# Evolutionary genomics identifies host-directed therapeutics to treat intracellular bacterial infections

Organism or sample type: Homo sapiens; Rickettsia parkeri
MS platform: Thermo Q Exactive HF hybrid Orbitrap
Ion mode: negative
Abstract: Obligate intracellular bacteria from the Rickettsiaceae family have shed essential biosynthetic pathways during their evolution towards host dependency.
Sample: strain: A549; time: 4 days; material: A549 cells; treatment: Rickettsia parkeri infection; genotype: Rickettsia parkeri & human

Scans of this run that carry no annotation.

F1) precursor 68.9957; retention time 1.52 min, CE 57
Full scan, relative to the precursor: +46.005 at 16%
```
68.996|999
66.292|32
63.186|31
54.422|29
52.830|28
```

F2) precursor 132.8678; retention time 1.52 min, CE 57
```
132.868|999
116.040|14
115.920|21
99.132|13
```

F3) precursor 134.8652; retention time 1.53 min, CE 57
```
134.865|999
93.877|13
79.884|16
```

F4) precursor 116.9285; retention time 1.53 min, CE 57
```
116.929|532
99.926|447
73.030|30
59.014|999
```

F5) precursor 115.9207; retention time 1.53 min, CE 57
```
115.921|999
99.926|778
61.162|64
61.067|64
54.471|56
```

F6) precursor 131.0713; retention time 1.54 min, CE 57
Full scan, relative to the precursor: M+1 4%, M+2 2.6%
```
131.071|999
85.066|906
```

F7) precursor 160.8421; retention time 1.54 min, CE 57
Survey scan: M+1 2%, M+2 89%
```
160.842|999
70.935|8
```

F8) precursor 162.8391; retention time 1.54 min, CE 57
```
162.839|999
158.088|8
142.992|18
118.993|56
92.996|31
```

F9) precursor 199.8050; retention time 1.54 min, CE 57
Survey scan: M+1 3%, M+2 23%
```
199.805|999
164.836|937
162.839|926
99.926|285
86.934|33
```

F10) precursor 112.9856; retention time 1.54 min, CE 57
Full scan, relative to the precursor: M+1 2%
```
112.986|34
68.996|999
```

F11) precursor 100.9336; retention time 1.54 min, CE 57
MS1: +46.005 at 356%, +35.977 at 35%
```
100.933|195
57.034|999
56.985|118
```

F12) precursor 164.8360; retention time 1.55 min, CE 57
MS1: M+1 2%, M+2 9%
```
164.836|999
65.647|22
61.840|26
54.721|22
54.427|21
```
